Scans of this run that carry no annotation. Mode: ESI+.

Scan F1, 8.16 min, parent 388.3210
81.0699 1
91.0543 36
95.0856 1
123.1167 1
296.2580 30
388.3214 100

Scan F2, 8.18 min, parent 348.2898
91.0543 37
256.2271 24
295.2259 2
348.2902 100

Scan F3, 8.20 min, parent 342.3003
83.0492 1
91.0543 1
93.0700 1
95.0493 1
97.0649 37
101.0234 1
111.0442 5
111.0805 15
121.0646 1
139.0754 42
157.0861 42
186.2217 21
207.1745 2
307.1899 1
342.3037 100

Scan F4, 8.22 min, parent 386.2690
83.0493 3
86.0601 4
93.0701 4
95.0492 4
107.0854 3
111.0440 3
112.0757 12
119.0856 8
121.0651 4
121.1014 6
130.0863 11
133.1013 6
145.1011 3
147.1167 3
149.1329 3
151.0756 11
157.1011 3
163.0755 31
173.1327 5
175.1482 11
213.1630 3
386.2692 100

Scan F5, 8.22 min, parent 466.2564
79.0545 3
81.0700 10
93.0699 7
95.0855 10
97.1012 6
107.0854 7
109.1012 10
121.1012 9
123.1167 5
125.0961 37
133.1013 4
135.1169 10
149.1327 5
153.1275 4
205.1955 8
215.1795 5
223.2059 4
233.1900 10
251.2005 34
294.2429 5
325.2372 100
447.3479 5

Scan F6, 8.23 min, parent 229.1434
75.0443 7
79.0543 2
91.0542 13
105.0699 7
107.0858 2
109.1012 2
117.0699 11
119.0856 88
133.1012 100
135.0803 3
151.1119 6
161.0962 33
179.1067 21
193.1224 60
229.1424 13

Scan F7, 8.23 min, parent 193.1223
75.0443 3
79.0544 3
91.0543 27
105.0699 13
117.0699 10
119.0856 88
133.1012 100
161.0962 17
193.1225 19

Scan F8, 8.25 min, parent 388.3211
81.0700 2
91.0543 37
95.0857 1
107.0859 1
123.1170 1
296.2580 31
371.1861 1
388.3220 100

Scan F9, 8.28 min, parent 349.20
95.0856 19
107.0855 24
109.0650 23
121.1012 25
123.0803 21
133.1013 22
145.1013 25
157.1014 18
161.0958 21
173.0966 17
197.1333 18
229.1233 18
257.1541 23
271.1687 21
285.1820 24
289.1431 18
296.2302 20
299.1633 19
313.1805 27
331.1535 25
331.1911 50
349.2003 100

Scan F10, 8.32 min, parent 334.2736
91.0543 47
242.2115 29
334.2740 100

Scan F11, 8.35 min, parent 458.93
74.9999 13
158.9765 7
171.9841 4
176.0392 3
194.9417 3
200.9868 5
202.9121 17
240.0226 2
255.0089 6
297.0552 100
458.9293 57

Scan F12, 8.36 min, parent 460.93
74.9999 12
76.9969 8
109.0760 3
158.9763 3
160.9736 5
171.9840 2
173.9811 4
176.0385 2
194.9419 4
202.9120 18
202.9838 5
203.0375 2
204.9090 8
242.0186 3
255.0088 3
257.0058 5
297.0552 48
299.0522 100
333.0147 2
460.9264 94

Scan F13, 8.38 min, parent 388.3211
81.0701 4
83.0856 1
84.0810 2
85.0649 1
91.0543 38
95.0856 5
105.0701 1
107.0854 1
109.1015 2
119.0856 1
121.1012 2
133.1013 1
135.1168 1
137.1323 2
147.1167 1
151.1483 1
161.1328 1
215.1644 1
253.2162 16
296.2579 24
388.3221 100

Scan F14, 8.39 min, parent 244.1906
81.0700 6
83.0856 7
93.0699 7
95.0855 3
97.0648 4
107.0855 6
109.1012 2
111.0805 3
121.1012 4
135.1168 2
149.1326 27
159.1169 6
166.1591 21
167.1431 14
177.1274 4
184.1697 5
194.1539 6
212.1646 100

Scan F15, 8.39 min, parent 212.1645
79.0544 6
81.0700 20
83.0857 31
86.0602 5
93.0699 26
95.0856 11
97.0649 11
97.1011 5
100.0758 7
107.0856 20
109.1013 9
111.0805 13
114.0914 7
121.1013 13
135.1169 6
149.1326 58
159.1169 10
166.1592 84
167.1431 21
184.1697 12
194.1539 10
212.1646 100

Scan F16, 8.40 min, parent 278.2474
162.1042 2
163.1118 5
233.1902 100
260.2375 2
278.2477 55

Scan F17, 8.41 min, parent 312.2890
79.0544 1
81.0700 3
85.0285 5
85.0650 1
96.0808 8
109.0650 2
111.0805 27
127.0754 15
170.1172 1
172.1331 4
186.2216 4
280.1892 3
294.2216 2
312.2897 100

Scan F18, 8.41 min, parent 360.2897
81.0700 2
84.0809 4
85.0650 4
91.0543 25
95.0855 2
97.0649 100
107.0854 2
109.1013 6
115.0867 9
116.0904 4
123.0803 3
133.1015 6
136.1120 3
151.1121 3
180.1382 2
206.1543 2
207.1746 8
225.1852 53
268.2269 7
342.2534 2
342.2831 2
360.2894 78

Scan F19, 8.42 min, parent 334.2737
81.0699 1
91.0543 40
115.0758 2
121.1014 1
171.1168 1
242.2116 27
271.1698 2
274.1503 1
298.2741 2
299.1635 3
302.2473 4
316.1626 1
316.2029 3
316.2636 2
317.1414 1
317.1748 4
334.2743 100

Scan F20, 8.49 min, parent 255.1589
95.0856 6
107.0855 3
109.1012 18
111.0804 3
123.1168 2
125.0961 5
135.0805 4
135.1168 2
137.0962 7
139.0754 13
149.1327 13
151.1121 2
151.1483 12
153.0912 3
167.1432 9
175.1483 3
191.1431 5
193.1589 4
195.1381 100
255.1597 8

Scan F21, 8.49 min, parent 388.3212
81.0700 2
85.0650 1
91.0543 39
95.0855 3
109.1014 1
137.1326 1
253.2162 4
296.2580 29
388.3220 100

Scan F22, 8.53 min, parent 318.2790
85.1014 2
91.0542 23
95.0852 1
113.0962 3
183.1745 3
226.2167 15
237.1479 1
300.1978 1
300.2669 3
301.1782 1
318.2789 100

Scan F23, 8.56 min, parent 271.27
83.0857 3
95.0855 3
100.1121 5
101.1154 4
109.1013 2
138.0914 5
139.0949 5
156.1021 11
157.1055 13
183.1747 3
239.1836 13
240.2323 100
254.2478 13
271.2718 32

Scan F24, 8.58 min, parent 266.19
100.1121 17
143.1180 2
225.1964 81
266.1903 100

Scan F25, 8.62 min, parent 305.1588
111.0076 4
129.0182 100
139.0025 11
147.0287 3
157.0132 13
185.0808 40
203.0913 2

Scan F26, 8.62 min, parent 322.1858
111.0076 3
129.0182 100
139.0025 8
147.0288 4
157.0132 13
185.0808 77
203.0913 11
213.0757 2
231.0863 2
259.1537 8

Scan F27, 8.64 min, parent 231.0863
87.0078 3
111.0077 19
129.0183 100
139.0027 78
147.0289 3
157.0133 73
185.0810 3

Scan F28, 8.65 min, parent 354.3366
81.0701 3
85.0649 2
85.1014 3
95.0856 5
99.0804 8
113.0962 3
155.1432 100
200.2010 14
354.3375 71

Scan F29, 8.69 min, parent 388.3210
81.0700 3
83.0857 1
84.0808 2
85.0648 4
91.0543 38
95.0856 6
97.0648 1
99.0804 2
101.0597 1
109.1011 2
111.0806 1
133.1011 1
135.1171 1
136.1120 1
151.1483 1
235.2056 1
253.2162 13
296.2580 24
388.3217 100

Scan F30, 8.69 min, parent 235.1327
105.0697 7
107.0856 4
119.0856 8
121.1011 4
131.0856 4
133.1012 28
135.0805 11
143.0860 4
147.1170 10
157.1012 10
159.1173 4
160.0888 5
161.0962 80
163.1114 4
175.1119 100
185.0964 11
189.1270 5
193.1222 8
203.1066 30
207.1384 8
217.1223 10
235.1331 27

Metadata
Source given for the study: environmental samples
Instrument: Q Exactive
Preparation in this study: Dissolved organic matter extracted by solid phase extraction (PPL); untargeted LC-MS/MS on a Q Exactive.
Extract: solid phase extraction PPL
Setting: coral reef incubation experiment
Material: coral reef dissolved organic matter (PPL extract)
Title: Coral reef DOM - REACTOME Hawaii 2017
